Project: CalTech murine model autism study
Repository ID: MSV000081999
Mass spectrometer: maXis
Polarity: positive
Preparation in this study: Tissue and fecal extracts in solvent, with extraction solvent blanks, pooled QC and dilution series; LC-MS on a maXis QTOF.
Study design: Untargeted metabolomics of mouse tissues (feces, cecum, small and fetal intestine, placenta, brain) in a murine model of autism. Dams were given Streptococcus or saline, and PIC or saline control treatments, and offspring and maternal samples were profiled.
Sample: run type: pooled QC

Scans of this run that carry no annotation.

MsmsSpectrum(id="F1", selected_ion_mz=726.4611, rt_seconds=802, moz=[685.4355, 686.4385, 687.4423], i=[1.00, 0.45, 0.11])

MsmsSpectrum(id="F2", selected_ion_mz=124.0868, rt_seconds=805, moz=[83.0600, 124.0873], i=[0.02, 1.00])

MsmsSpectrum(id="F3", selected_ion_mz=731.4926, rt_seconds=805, moz=[124.9970, 146.9800, 184.0735, 185.0775, 495.2706, 607.3942, 663.4366, 686.4399, 687.4421, 688.4428, 727.9805, 728.5208, 729.5197, 731.4934], i=[0.04, 0.05, 1.00, 0.03, 0.03, 0.03, 0.04, 0.47, 0.81, 0.13, 0.05, 0.06, 0.04, 0.34])

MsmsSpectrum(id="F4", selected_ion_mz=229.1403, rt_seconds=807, moz=[119.9764, 142.9916, 154.0539, 157.0711, 163.9502, 168.1374, 181.9513, 181.9756, 186.9816, 188.9741, 204.9898, 211.1247, 227.2232, 229.1406], i=[0.13, 0.07, 0.08, 0.07, 0.06, 0.06, 0.06, 0.14, 0.22, 0.12, 0.10, 0.06, 0.10, 1.00])

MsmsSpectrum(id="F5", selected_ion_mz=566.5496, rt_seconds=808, moz=[81.0707, 123.1154, 156.9968, 252.2703, 264.2681, 265.2716, 266.2738, 282.2816, 283.2841, 284.2939, 497.4184, 548.5433, 549.5421, 550.5693], i=[0.04, 0.03, 0.03, 0.09, 1.00, 0.15, 0.09, 0.16, 0.04, 0.05, 0.03, 0.48, 0.21, 0.05])

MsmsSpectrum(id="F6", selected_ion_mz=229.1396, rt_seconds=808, moz=[107.0630, 107.9703, 119.9751, 120.9611, 145.9518, 148.0853, 154.0549, 163.9619, 164.9755, 186.9583, 190.1012, 206.9831, 211.1241, 229.1419], i=[0.08, 0.13, 0.16, 0.05, 0.05, 0.07, 0.06, 0.05, 0.11, 0.05, 0.06, 0.06, 0.11, 1.00])

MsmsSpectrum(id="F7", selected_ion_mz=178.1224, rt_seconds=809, moz=[120.0537, 135.9265, 153.9336, 161.1114, 172.9540, 178.1239], i=[0.03, 0.07, 0.06, 0.12, 0.07, 1.00])

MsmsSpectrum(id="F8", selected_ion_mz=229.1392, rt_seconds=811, moz=[144.9872, 147.9778, 148.0836, 150.9385, 151.9915, 159.0932, 168.0891, 169.9800, 181.9760, 183.9844, 187.9877, 211.1258, 229.1399], i=[0.07, 0.08, 0.16, 0.08, 0.08, 0.10, 0.07, 0.09, 0.06, 0.09, 0.08, 0.32, 1.00])

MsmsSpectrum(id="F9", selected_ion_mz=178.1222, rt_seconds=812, moz=[119.0488, 131.9851, 132.0745, 133.9762, 147.0812, 152.0829, 153.9359, 171.9434, 178.1208], i=[0.24, 0.09, 0.04, 0.11, 0.09, 0.08, 0.11, 0.08, 1.00])

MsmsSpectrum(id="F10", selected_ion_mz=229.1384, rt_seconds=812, moz=[83.0504, 119.9757, 145.9554, 146.0958, 148.0904, 149.0743, 161.0129, 169.9935, 181.9778, 182.8937, 186.0446, 195.1340, 211.1243, 229.1387], i=[0.04, 0.18, 0.08, 0.05, 0.03, 0.07, 0.05, 0.07, 0.06, 0.04, 0.04, 0.04, 0.10, 1.00])

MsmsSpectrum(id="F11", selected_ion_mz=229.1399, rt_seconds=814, moz=[116.9816, 120.9760, 123.0135, 133.9912, 145.9608, 148.0826, 161.0214, 163.9686, 181.9767, 188.1189, 189.1122, 211.1286, 212.1161, 229.1402], i=[0.11, 0.11, 0.09, 0.05, 0.07, 0.07, 0.06, 0.05, 0.06, 0.05, 0.08, 0.05, 0.08, 1.00])

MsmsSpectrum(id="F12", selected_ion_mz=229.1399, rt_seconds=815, moz=[82.9486, 119.9728, 120.9671, 121.9784, 147.0362, 148.0807, 163.9674, 169.9746, 170.0730, 181.9761, 189.1118, 190.1385, 211.1217, 229.1406], i=[0.04, 0.14, 0.03, 0.04, 0.05, 0.04, 0.04, 0.04, 0.03, 0.03, 0.07, 0.05, 0.03, 1.00])

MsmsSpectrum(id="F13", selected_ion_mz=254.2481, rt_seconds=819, moz=[83.0863, 172.0975, 179.1097, 207.0978, 212.2312, 238.1148, 254.2483], i=[0.10, 0.04, 0.13, 0.09, 0.12, 0.11, 1.00])

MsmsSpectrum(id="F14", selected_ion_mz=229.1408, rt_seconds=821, moz=[94.9418, 116.9520, 119.9735, 142.9888, 159.9625, 161.0059, 163.9654, 164.9623, 167.0618, 181.9834, 189.1137, 200.1089, 211.1257, 229.1413], i=[0.07, 0.07, 0.13, 0.07, 0.07, 0.11, 0.20, 0.07, 0.07, 0.09, 0.19, 0.07, 0.17, 1.00])

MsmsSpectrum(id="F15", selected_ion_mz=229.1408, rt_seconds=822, moz=[80.9461, 119.9751, 159.0917, 162.9922, 163.9649, 173.1083, 181.9763, 189.1135, 190.1023, 200.2542, 204.9933, 211.1236, 212.1256, 229.1437], i=[0.04, 0.18, 0.06, 0.05, 0.08, 0.14, 0.08, 0.14, 0.05, 0.07, 0.06, 0.04, 0.11, 1.00])

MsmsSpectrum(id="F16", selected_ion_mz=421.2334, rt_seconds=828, moz=[80.9472, 96.0883, 132.9869, 146.9781, 191.0378, 198.8601, 221.0653, 247.0446, 352.9855, 360.9994, 405.3157, 419.2424, 419.2792, 421.2360], i=[0.07, 0.09, 0.07, 0.19, 0.06, 0.07, 0.09, 0.07, 0.07, 0.08, 0.07, 0.09, 0.19, 1.00])

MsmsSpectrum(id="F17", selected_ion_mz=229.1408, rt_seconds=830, moz=[76.9297, 80.9468, 82.9454, 118.9705, 121.9736, 129.9725, 130.0863, 148.0832, 162.0241, 163.9632, 181.9766, 186.9722, 204.9887, 229.1410], i=[0.05, 0.05, 0.14, 0.06, 0.08, 0.06, 0.05, 0.06, 0.07, 0.25, 0.22, 0.13, 0.05, 1.00])

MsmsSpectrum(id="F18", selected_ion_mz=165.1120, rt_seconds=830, moz=[78.9489, 80.9475, 102.9688, 119.9751, 124.0837, 131.0581, 136.1128, 148.0881, 165.1133], i=[0.13, 0.33, 0.09, 0.09, 0.24, 0.10, 0.09, 0.27, 1.00])

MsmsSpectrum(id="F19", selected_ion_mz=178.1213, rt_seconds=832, moz=[105.0319, 119.0483, 121.0734, 149.1097, 153.9358, 178.1213], i=[0.12, 0.45, 0.10, 0.07, 0.11, 1.00])

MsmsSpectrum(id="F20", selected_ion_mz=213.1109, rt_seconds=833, moz=[83.0862, 130.0855, 131.0909, 131.9293, 149.0099, 153.1339, 154.0800, 170.1877, 171.0915, 195.1125, 197.1073, 198.0642, 199.0969, 213.1141], i=[0.11, 0.73, 0.10, 0.08, 0.08, 0.09, 0.07, 0.34, 0.06, 0.04, 0.07, 0.09, 0.11, 1.00])

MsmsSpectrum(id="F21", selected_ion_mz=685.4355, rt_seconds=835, moz=[87.0459, 99.0818, 176.0338, 198.8598, 253.1424, 296.9048, 407.2060, 496.7951, 561.4361, 645.4168, 665.4525, 665.5323, 683.0630, 685.4357], i=[0.07, 0.06, 0.05, 0.05, 0.06, 0.05, 0.08, 0.05, 0.05, 0.05, 0.06, 0.05, 0.06, 1.00])

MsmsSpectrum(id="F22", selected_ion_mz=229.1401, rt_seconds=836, moz=[90.9751, 116.9750, 119.9762, 128.9588, 142.9903, 145.9533, 148.0879, 149.0721, 163.9656, 181.9778, 186.9782, 210.8897, 211.1240, 229.1384], i=[0.10, 0.09, 0.12, 0.07, 0.18, 0.22, 0.08, 0.08, 0.13, 0.09, 0.11, 0.07, 0.23, 1.00])

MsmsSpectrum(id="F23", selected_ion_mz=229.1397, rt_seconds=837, moz=[82.9445, 101.9654, 116.0472, 119.9735, 134.0915, 145.9578, 148.0854, 163.9619, 186.9783, 189.1120, 204.9990, 210.1131, 211.1227, 229.1403], i=[0.06, 0.06, 0.06, 0.10, 0.05, 0.06, 0.05, 0.09, 0.17, 0.07, 0.06, 0.07, 0.05, 1.00])

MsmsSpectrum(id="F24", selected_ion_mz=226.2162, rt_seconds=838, moz=[77.9483, 86.0955, 90.9778, 117.9786, 139.9891, 140.9963, 143.1171, 158.9659, 161.9679, 179.9788, 184.0237, 184.2037, 184.9845, 226.2157], i=[0.11, 0.13, 0.40, 0.17, 0.16, 0.23, 0.11, 0.13, 0.67, 0.26, 0.15, 0.12, 0.12, 1.00])

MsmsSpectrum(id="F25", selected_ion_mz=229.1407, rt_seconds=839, moz=[92.9801, 107.9656, 119.9729, 121.0727, 139.9882, 141.9835, 150.9535, 163.9621, 165.9552, 186.9744, 188.9108, 199.9847, 212.1270, 229.1399], i=[0.06, 0.06, 0.17, 0.06, 0.08, 0.06, 0.07, 0.17, 0.06, 0.08, 0.08, 0.07, 0.07, 1.00])

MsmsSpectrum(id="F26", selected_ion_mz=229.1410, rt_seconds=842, moz=[80.9452, 119.9747, 129.9693, 145.9542, 149.0787, 163.9661, 165.9672, 170.1462, 186.9821, 189.1136, 190.1099, 211.1213, 212.1117, 229.1391], i=[0.04, 0.06, 0.05, 0.05, 0.06, 0.16, 0.05, 0.04, 0.06, 0.04, 0.07, 0.08, 0.05, 1.00])

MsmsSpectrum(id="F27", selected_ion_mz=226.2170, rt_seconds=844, moz=[80.9409, 90.9775, 107.9663, 117.9807, 118.9642, 143.1166, 143.9562, 158.9668, 161.9698, 168.0446, 179.9782, 184.2069, 184.9831, 226.2162], i=[0.12, 0.32, 0.25, 0.68, 0.12, 0.23, 0.36, 0.23, 0.59, 0.21, 0.24, 0.53, 0.53, 1.00])

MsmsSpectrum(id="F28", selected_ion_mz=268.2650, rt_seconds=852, moz=[97.0939, 123.0443, 125.1334, 133.9904, 148.0033, 157.0673, 206.8876, 208.8973, 209.0148, 209.0725, 212.0243, 226.2519, 252.1298, 268.2631], i=[0.10, 0.10, 0.12, 0.12, 0.11, 0.08, 0.14, 0.16, 0.09, 0.12, 0.08, 0.13, 0.10, 1.00])

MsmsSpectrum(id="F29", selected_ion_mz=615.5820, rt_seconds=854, moz=[162.9957, 166.0845, 293.8448, 296.8651, 328.1331, 448.6632, 548.9821, 567.3572, 573.3596, 611.8758, 612.3860, 613.3463, 613.5892, 615.5809], i=[0.01, 0.01, 0.01, 0.01, 0.01, 0.01, 0.01, 0.01, 0.01, 0.01, 0.02, 0.01, 0.01, 1.00])

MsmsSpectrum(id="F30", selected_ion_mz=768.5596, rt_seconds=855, moz=[120.9685, 164.0075, 244.1738, 603.5421, 605.5775, 627.5411, 628.5449, 629.5500, 720.6359, 725.5114, 765.4987, 765.6625, 766.5247, 768.5526], i=[0.10, 0.31, 0.08, 0.14, 0.11, 0.60, 0.50, 0.15, 0.09, 0.12, 0.09, 0.12, 0.32, 1.00])

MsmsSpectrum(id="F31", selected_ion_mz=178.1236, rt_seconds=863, moz=[115.9813, 119.0507, 124.0692, 135.9204, 137.1006, 137.9162, 153.9361, 166.0374, 171.9452, 178.1227], i=[0.11, 0.26, 0.12, 0.07, 0.13, 0.06, 0.08, 0.17, 0.10, 1.00])

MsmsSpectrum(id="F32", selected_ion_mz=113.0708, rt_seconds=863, moz=[83.0602, 88.9994, 113.0713], i=[0.08, 0.11, 1.00])

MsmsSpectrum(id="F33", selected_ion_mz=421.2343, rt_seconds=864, moz=[80.9503, 82.9479, 158.0875, 180.1153, 203.0428, 216.9165, 256.8283, 288.1357, 321.1415, 340.3184, 363.1473, 403.0332, 419.2889, 421.2324], i=[0.10, 0.09, 0.08, 0.12, 0.09, 0.08, 0.13, 0.09, 0.18, 0.09, 0.11, 0.08, 0.11, 1.00])

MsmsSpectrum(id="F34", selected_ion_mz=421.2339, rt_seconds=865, moz=[80.9464, 82.9463, 146.9830, 216.9114, 250.9191, 278.0392, 321.1088, 321.1404, 328.0888, 400.1720, 405.3292, 419.1570, 419.2119, 421.2347], i=[0.07, 0.17, 0.11, 0.09, 0.06, 0.05, 0.06, 0.08, 0.07, 0.06, 0.06, 0.08, 0.07, 1.00])

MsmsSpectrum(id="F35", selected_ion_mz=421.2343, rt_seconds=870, moz=[80.9474, 133.9820, 134.9985, 167.0087, 221.0609, 256.8320, 283.0467, 284.9489, 301.1399, 305.1255, 321.1391, 359.1885, 419.2795, 421.2331], i=[0.14, 0.06, 0.06, 0.07, 0.15, 0.06, 0.06, 0.07, 0.06, 0.06, 0.11, 0.06, 0.06, 1.00])

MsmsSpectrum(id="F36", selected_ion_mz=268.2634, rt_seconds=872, moz=[82.9445, 97.0961, 112.1215, 123.0416, 183.1933, 184.0262, 185.1044, 197.1131, 208.8865, 226.2539, 268.2650], i=[0.15, 0.04, 0.07, 0.10, 0.09, 0.13, 0.11, 0.12, 0.13, 0.07, 1.00])

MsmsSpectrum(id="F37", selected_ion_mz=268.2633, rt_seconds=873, moz=[82.9460, 90.9750, 130.0831, 165.9693, 168.1144, 186.1446, 198.8554, 209.1066, 226.2603, 233.0703, 241.1712, 254.1539, 266.2491], i=[0.94, 0.35, 0.33, 0.71, 0.55, 0.33, 0.29, 0.73, 1.00, 0.45, 0.69, 0.39, 0.47])

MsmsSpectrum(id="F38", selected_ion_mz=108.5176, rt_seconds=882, moz=[86.0058, 87.0049, 94.0160, 96.0114, 98.0133, 99.0343, 100.0125, 106.0191], i=[1.00, 0.66, 0.35, 0.88, 0.40, 0.16, 0.14, 0.49])

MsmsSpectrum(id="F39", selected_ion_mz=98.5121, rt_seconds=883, moz=[86.9095, 87.0045, 96.0087, 97.0064], i=[0.13, 0.72, 0.97, 1.00])

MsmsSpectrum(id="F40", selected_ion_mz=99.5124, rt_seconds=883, moz=[74.9391, 77.9986, 87.0039, 88.0042, 89.0039, 90.9471, 93.9573, 96.0089, 97.0103, 98.0085], i=[0.06, 0.04, 0.48, 0.26, 0.03, 0.11, 0.02, 0.58, 1.00, 0.17])

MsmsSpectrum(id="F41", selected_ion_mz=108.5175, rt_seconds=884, moz=[76.0022, 84.0000, 85.0049, 86.0071, 87.0038, 95.0121, 96.0096, 97.0092, 97.9498, 98.0137, 100.0114, 104.0141, 106.0149, 107.0173], i=[0.03, 0.04, 0.08, 0.37, 0.43, 0.33, 0.16, 0.04, 0.07, 1.00, 0.07, 0.05, 0.13, 0.07])

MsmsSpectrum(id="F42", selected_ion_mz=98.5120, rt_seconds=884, moz=[87.0041, 87.0686, 88.0058, 88.9532, 89.0058, 95.0130, 96.0099, 96.1249, 97.0093], i=[1.00, 0.04, 0.23, 0.03, 0.05, 0.12, 0.56, 0.04, 0.50])

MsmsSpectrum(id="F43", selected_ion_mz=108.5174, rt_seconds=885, moz=[82.9967, 86.0060, 87.0035, 88.0014, 89.0026, 90.9018, 95.0105, 95.1164, 96.0089, 97.0056, 97.9428, 98.0134, 103.1312, 105.0162], i=[0.21, 0.65, 0.62, 0.11, 0.18, 0.11, 0.63, 0.12, 1.00, 0.21, 0.13, 0.89, 0.10, 0.29])

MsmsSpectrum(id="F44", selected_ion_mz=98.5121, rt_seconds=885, moz=[75.9978, 77.9997, 78.9999, 86.0078, 87.0041, 87.0366, 88.0022, 89.0017, 89.9646, 90.9492, 95.0111, 96.0096, 96.1068, 97.0093], i=[0.02, 0.12, 0.02, 0.03, 1.00, 0.04, 0.09, 0.03, 0.02, 0.03, 0.09, 0.85, 0.03, 0.42])

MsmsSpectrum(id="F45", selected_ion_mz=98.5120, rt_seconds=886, moz=[77.9992, 86.0069, 87.0046, 88.0043, 92.9466, 95.0069, 96.0097, 97.0085], i=[0.04, 0.05, 0.80, 0.10, 0.02, 0.02, 1.00, 0.21])

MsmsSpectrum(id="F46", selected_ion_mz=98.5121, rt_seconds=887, moz=[78.0010, 79.0009, 86.0081, 87.0042, 88.0045, 95.0107, 95.9409, 96.0096, 96.0471, 97.0097], i=[0.07, 0.02, 0.08, 0.97, 0.07, 0.10, 0.02, 1.00, 0.02, 0.14])

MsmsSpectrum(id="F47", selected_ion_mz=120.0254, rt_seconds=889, moz=[87.9445, 90.9040, 96.0110, 97.0155, 97.0358, 100.0134, 108.0159, 109.0266, 111.0185, 113.9642, 114.9791, 118.0138], i=[0.21, 0.34, 0.32, 0.60, 0.36, 0.33, 1.00, 0.11, 0.28, 0.18, 0.25, 0.31])

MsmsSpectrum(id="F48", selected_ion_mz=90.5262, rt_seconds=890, moz=[77.0182, 79.0169, 82.9968, 86.9219, 87.0040, 87.0965, 88.0026, 88.0237, 89.0018, 89.0209], i=[0.03, 0.16, 0.02, 0.02, 1.00, 0.02, 0.06, 0.35, 0.04, 0.03])

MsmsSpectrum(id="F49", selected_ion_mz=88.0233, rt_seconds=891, moz=[77.0016, 85.9906, 86.0059], i=[0.54, 0.21, 1.00])

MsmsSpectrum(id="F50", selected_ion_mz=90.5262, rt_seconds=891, moz=[77.9980, 79.0187, 87.0041, 88.0034, 88.0230], i=[0.05, 0.05, 1.00, 0.06, 0.19])

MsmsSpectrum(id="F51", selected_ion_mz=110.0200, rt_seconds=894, moz=[77.9990, 82.9967, 86.0062, 87.0044, 95.0128, 96.0093, 97.0106, 98.0142, 99.0130, 99.9484, 105.0138, 108.0178, 110.0196], i=[0.05, 0.02, 0.06, 1.00, 0.04, 0.84, 0.03, 0.07, 0.34, 0.04, 0.13, 0.04, 0.03])

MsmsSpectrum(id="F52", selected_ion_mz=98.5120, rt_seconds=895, moz=[77.9980, 82.9958, 86.0060, 87.0044, 90.9447, 95.0126, 96.0092, 97.0070], i=[0.02, 0.03, 0.05, 0.80, 0.05, 0.04, 1.00, 0.02])

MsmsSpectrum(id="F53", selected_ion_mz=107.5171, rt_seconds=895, moz=[86.0066, 95.0095, 97.9530, 104.0172], i=[0.76, 0.36, 1.00, 0.93])

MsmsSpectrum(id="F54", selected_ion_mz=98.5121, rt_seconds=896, moz=[77.9994, 86.0059, 87.0044, 95.0110, 96.0092, 97.0096], i=[0.08, 0.05, 0.78, 0.03, 1.00, 0.05])

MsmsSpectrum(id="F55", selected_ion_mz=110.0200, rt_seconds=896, moz=[77.9984, 86.0071, 87.0044, 90.9482, 95.0123, 96.0096, 97.0096, 98.0141, 99.0127, 99.9474, 105.0143, 108.0200, 110.0215], i=[0.06, 0.09, 1.00, 0.05, 0.08, 0.87, 0.02, 0.05, 0.27, 0.04, 0.12, 0.04, 0.02])

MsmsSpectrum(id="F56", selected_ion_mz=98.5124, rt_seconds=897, moz=[77.9993, 86.0069, 87.0045, 90.9479, 95.0108, 96.0097, 97.0099], i=[0.06, 0.06, 1.00, 0.08, 0.03, 0.58, 0.06])

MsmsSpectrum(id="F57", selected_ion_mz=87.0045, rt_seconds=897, moz=[77.9987, 84.9598, 87.0044], i=[0.14, 0.16, 1.00])

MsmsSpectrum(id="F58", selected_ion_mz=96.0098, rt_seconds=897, moz=[77.9978, 78.9887, 81.9381, 83.0357, 86.0066, 87.0047, 88.9521, 90.1221, 90.9473, 94.0135, 94.0642, 96.0092], i=[0.08, 0.05, 0.02, 0.03, 0.44, 1.00, 0.06, 0.04, 0.23, 0.04, 0.16, 0.78])

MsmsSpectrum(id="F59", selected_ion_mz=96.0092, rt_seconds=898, moz=[77.9988, 86.0072, 87.0051, 88.9521, 90.9477, 94.0653, 96.0097], i=[0.07, 0.33, 1.00, 0.09, 0.16, 0.05, 0.61])

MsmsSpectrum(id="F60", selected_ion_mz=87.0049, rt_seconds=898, moz=[74.9424, 75.9401, 77.9980, 82.9932, 84.9584, 87.0047], i=[0.03, 0.03, 0.05, 0.02, 0.06, 1.00])

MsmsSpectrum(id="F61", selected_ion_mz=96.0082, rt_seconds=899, moz=[77.0011, 77.9995, 86.0068, 87.0049, 88.9525, 90.9473, 94.0666, 96.0098], i=[0.03, 0.09, 0.24, 1.00, 0.03, 0.22, 0.03, 0.65])

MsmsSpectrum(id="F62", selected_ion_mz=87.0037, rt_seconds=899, moz=[77.9994, 79.0010, 79.9972, 84.9583, 85.0842, 87.0044], i=[0.03, 0.02, 0.01, 0.04, 0.01, 1.00])
